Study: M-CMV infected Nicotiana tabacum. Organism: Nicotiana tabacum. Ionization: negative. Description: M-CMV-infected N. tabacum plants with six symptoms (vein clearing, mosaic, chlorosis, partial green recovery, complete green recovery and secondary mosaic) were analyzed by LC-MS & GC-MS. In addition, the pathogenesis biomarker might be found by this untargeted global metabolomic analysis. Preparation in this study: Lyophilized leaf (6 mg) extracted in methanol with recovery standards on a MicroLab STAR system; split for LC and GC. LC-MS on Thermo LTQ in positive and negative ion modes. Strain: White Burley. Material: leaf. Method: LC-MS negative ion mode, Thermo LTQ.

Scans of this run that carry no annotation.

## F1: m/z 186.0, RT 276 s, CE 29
msms = {89.9: 10, 90.9: 18, 91.8: 20, 92.8: 20, 110.6: 6, 115.9: 20, 116.9: 7, 120.8: 5, 122.0: 15, 122.9: 14, 123.8: 37, 124.9: 37, 135.9: 7, 141.1: 33, 141.9: 10, 145.9: 11, 146.8: 31, 147.9: 32, 149.0: 6, 152.8: 6, 153.9: 5, 155.0: 10, 164.9: 7, 165.9: 41, 166.9: 100, 167.9: 56, 169.0: 11, 186.1: 12}

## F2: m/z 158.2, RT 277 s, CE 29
msms = {113.0: 1, 129.1: 1, 139.0: 1, 158.0: 100}

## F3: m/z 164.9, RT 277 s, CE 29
msms = {59.7: 17, 60.9: 14, 73.8: 36, 74.8: 40, 83.8: 16, 86.8: 40, 92.0: 12, 92.7: 59, 100.0: 31, 100.9: 58, 101.8: 51, 102.9: 12, 116.6: 10, 117.9: 16, 119.9: 13, 120.7: 51, 121.9: 14, 132.0: 22, 133.0: 97, 135.2: 10, 136.0: 43, 136.9: 96, 137.9: 12, 146.9: 80, 148.0: 12, 149.0: 100, 149.9: 11, 164.9: 88}

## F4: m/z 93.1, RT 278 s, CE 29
msms = {61.0: 1, 63.9: 1, 92.8: 100}

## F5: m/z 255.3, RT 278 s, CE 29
msms = {96.8: 6, 133.1: 5, 143.6: 4, 152.8: 6, 155.3: 5, 167.1: 4, 170.8: 8, 180.9: 5, 184.1: 10, 193.1: 15, 195.4: 7, 196.9: 12, 209.3: 21, 210.3: 40, 211.1: 67, 214.7: 6, 223.1: 4, 225.1: 20, 226.0: 9, 227.7: 14, 228.5: 8, 233.1: 8, 236.1: 35, 237.1: 80, 237.9: 23, 239.3: 13, 240.9: 10, 255.2: 100}

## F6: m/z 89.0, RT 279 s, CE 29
msms = {70.9: 1, 88.8: 100}

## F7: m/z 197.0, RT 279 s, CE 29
msms = {153.0: 100, 154.1: 8, 180.9: 5}

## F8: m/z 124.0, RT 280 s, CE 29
msms = {59.9: 5, 61.7: 47, 79.2: 15, 79.8: 33, 80.7: 4, 90.8: 11, 96.7: 5, 104.0: 5, 105.0: 5, 123.7: 100}

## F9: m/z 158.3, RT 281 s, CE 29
msms = {114.7: 1, 128.8: 1, 138.9: 1, 158.0: 100}

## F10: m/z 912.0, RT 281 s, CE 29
msms = {281.3: 11, 448.2: 6, 462.3: 20, 523.5: 8, 541.4: 10, 588.9: 6, 597.0: 8, 600.1: 16, 642.3: 5, 691.5: 6, 795.9: 6, 804.2: 14, 810.4: 7, 817.6: 8, 835.2: 16, 836.5: 6, 838.0: 100, 839.2: 3, 849.1: 10, 850.5: 9, 867.3: 11, 868.7: 5, 880.5: 28, 881.4: 20, 882.6: 11, 888.4: 6, 893.4: 7, 909.5: 10}

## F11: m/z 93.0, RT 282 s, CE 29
msms = {60.9: 1, 61.9: 1, 92.8: 100}

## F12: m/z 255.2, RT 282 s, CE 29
msms = {114.1: 4, 139.8: 8, 152.8: 5, 157.1: 6, 159.0: 4, 162.1: 4, 167.1: 3, 171.1: 10, 179.0: 5, 193.0: 6, 193.9: 10, 195.2: 9, 199.0: 3, 201.0: 3, 210.5: 22, 211.1: 57, 212.2: 5, 223.4: 6, 224.7: 7, 225.4: 5, 226.9: 8, 227.6: 5, 236.1: 15, 237.2: 52, 238.1: 16, 239.2: 6, 253.2: 4, 255.2: 100}

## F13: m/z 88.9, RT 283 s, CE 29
msms = {58.9: 1, 71.1: 1, 88.7: 100}

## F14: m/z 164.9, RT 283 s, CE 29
msms = {60.9: 13, 70.8: 6, 73.7: 29, 74.8: 26, 75.8: 7, 83.8: 12, 84.7: 7, 86.7: 15, 91.1: 6, 92.0: 14, 92.9: 31, 99.8: 19, 100.8: 45, 101.9: 39, 102.9: 14, 117.9: 8, 118.8: 15, 120.0: 13, 121.0: 46, 132.8: 82, 134.9: 9, 135.7: 26, 136.8: 100, 146.3: 6, 147.0: 41, 148.1: 11, 148.8: 91, 165.1: 42}

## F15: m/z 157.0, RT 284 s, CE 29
msms = {113.0: 1, 139.0: 1, 157.0: 100}

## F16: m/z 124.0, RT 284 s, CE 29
msms = {59.8: 4, 61.8: 70, 79.7: 66, 80.9: 5, 90.7: 9, 103.8: 3, 104.8: 9, 123.8: 100}

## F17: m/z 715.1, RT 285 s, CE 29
msms = {367.0: 6, 670.7: 22, 671.3: 100}

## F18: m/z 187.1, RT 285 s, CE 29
msms = {125.0: 2, 140.9: 100, 142.0: 8, 169.0: 4, 187.0: 41}

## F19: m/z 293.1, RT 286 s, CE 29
msms = {221.2: 29, 236.1: 100}

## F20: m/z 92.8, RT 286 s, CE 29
msms = {91.8: 13, 92.7: 100}

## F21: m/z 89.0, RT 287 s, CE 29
msms = {59.1: 1, 60.9: 1, 88.7: 100}

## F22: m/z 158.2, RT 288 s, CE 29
msms = {113.0: 1, 114.8: 2, 128.8: 1, 138.9: 1, 158.0: 100}

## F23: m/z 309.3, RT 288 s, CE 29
msms = {171.1: 10, 201.0: 5, 209.1: 4, 227.1: 7, 247.2: 3, 273.2: 5, 291.2: 100, 292.3: 12}

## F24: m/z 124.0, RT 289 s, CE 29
msms = {61.6: 48, 79.6: 56, 81.1: 3, 90.7: 16, 96.7: 5, 103.9: 2, 105.0: 8, 123.9: 100}

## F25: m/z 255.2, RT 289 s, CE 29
msms = {96.6: 7, 100.8: 12, 104.6: 9, 114.9: 17, 141.2: 6, 171.1: 16, 181.9: 7, 188.0: 8, 193.1: 14, 195.2: 23, 197.0: 8, 198.1: 11, 208.0: 13, 210.1: 37, 211.0: 71, 212.2: 37, 221.9: 7, 222.9: 11, 225.2: 7, 226.1: 21, 227.2: 9, 227.9: 17, 236.0: 12, 237.1: 100, 238.1: 17, 239.2: 13, 243.0: 9, 255.4: 86}

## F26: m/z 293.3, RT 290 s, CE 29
msms = {193.1: 20, 221.1: 40, 236.0: 100, 237.0: 4, 249.2: 18, 250.2: 3}

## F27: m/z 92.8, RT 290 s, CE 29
msms = {61.0: 1, 90.9: 1, 92.8: 100}

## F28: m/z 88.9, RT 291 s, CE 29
msms = {87.9: 12, 88.9: 100}

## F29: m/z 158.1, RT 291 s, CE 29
msms = {110.9: 1, 113.0: 2, 114.9: 1, 128.9: 1, 138.9: 1, 158.1: 100}

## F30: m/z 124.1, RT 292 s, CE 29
msms = {59.7: 5, 61.6: 61, 68.9: 1, 79.6: 32, 80.6: 5, 90.8: 20, 93.0: 2, 95.9: 1, 96.9: 4, 104.0: 2, 104.9: 4, 123.9: 100}

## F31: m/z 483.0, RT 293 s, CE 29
msms = {143.0: 7, 148.9: 2, 160.8: 14, 178.9: 100, 277.2: 2, 309.2: 2, 321.2: 5, 439.4: 2, 447.3: 10, 465.1: 3}

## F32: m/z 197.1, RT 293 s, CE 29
msms = {153.0: 40, 179.0: 100, 180.1: 2}

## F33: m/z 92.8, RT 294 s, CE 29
msms = {73.9: 1, 92.8: 100}

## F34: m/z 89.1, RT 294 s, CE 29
msms = {88.0: 12, 88.8: 100}

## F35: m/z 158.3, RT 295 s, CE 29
msms = {96.9: 1, 113.0: 1, 114.0: 1, 114.9: 4, 129.0: 1, 139.0: 1, 158.0: 100}

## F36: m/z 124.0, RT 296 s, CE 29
msms = {61.7: 36, 79.0: 3, 79.6: 30, 90.8: 12, 104.9: 5, 123.8: 100}

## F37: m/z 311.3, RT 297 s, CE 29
msms = {139.1: 10, 171.1: 19, 172.1: 4, 193.1: 24, 194.1: 3, 209.1: 2, 211.1: 14, 249.2: 2, 274.1: 2, 291.3: 2, 292.5: 22, 293.2: 100, 294.2: 18}

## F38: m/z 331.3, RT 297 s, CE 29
msms = {156.9: 4, 170.9: 6, 187.0: 6, 201.0: 8, 295.3: 5, 311.2: 7, 313.3: 100, 314.3: 21, 331.3: 16}

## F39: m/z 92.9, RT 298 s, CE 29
msms = {61.0: 1, 92.7: 100}

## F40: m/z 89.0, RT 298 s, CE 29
msms = {58.9: 1, 88.7: 100}

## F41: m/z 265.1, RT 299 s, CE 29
msms = {96.8: 5, 143.0: 27, 149.0: 4, 157.0: 2, 203.2: 4, 207.0: 2, 221.1: 3, 247.1: 100}

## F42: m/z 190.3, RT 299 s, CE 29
msms = {189.2: 6, 190.2: 100}

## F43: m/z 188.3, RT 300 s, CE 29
msms = {82.8: 19, 84.8: 7, 92.8: 12, 110.9: 17, 125.0: 100, 125.9: 9, 126.9: 8, 128.8: 11, 133.2: 7, 140.9: 28, 141.9: 5, 143.1: 19, 143.8: 21, 145.0: 56, 149.7: 8, 155.1: 5, 157.0: 7, 158.0: 4, 161.0: 12, 163.0: 22, 168.3: 25, 169.2: 95, 170.1: 40, 171.0: 4, 171.9: 3}

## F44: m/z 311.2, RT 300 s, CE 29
msms = {139.0: 10, 171.0: 19, 172.1: 3, 193.1: 2, 197.0: 3, 210.9: 9, 267.3: 3, 275.3: 3, 293.2: 100, 294.3: 17}

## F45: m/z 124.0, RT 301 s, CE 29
msms = {61.8: 33, 68.9: 1, 79.5: 27, 80.9: 2, 90.8: 17, 92.9: 1, 96.8: 4, 105.0: 5, 106.0: 4, 108.9: 2, 123.8: 100}

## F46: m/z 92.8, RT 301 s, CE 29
msms = {61.0: 1, 71.9: 1, 72.9: 1, 92.8: 100}

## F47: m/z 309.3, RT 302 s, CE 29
msms = {114.9: 3, 137.0: 3, 155.0: 13, 171.1: 12, 193.1: 10, 209.1: 3, 247.2: 4, 263.1: 3, 265.1: 6, 291.3: 100, 292.3: 15}

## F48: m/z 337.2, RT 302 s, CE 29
msms = {105.0: 4, 111.0: 2, 123.1: 42, 125.0: 22, 136.9: 4, 140.9: 100, 195.0: 17, 217.2: 4, 319.1: 33}

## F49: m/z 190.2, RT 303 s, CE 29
msms = {144.9: 1, 145.9: 1, 146.9: 2, 173.1: 2, 190.2: 100}

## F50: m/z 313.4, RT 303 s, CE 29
msms = {129.0: 3, 171.0: 14, 172.0: 13, 183.1: 35, 184.1: 4, 195.2: 9, 201.0: 12, 202.0: 10, 213.2: 4, 268.4: 3, 269.3: 15, 270.4: 2, 276.2: 10, 277.1: 18, 293.1: 6, 294.2: 48, 295.2: 100, 296.2: 24}

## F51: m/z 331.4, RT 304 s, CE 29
msms = {312.4: 2, 313.3: 100, 314.3: 24, 331.3: 28}
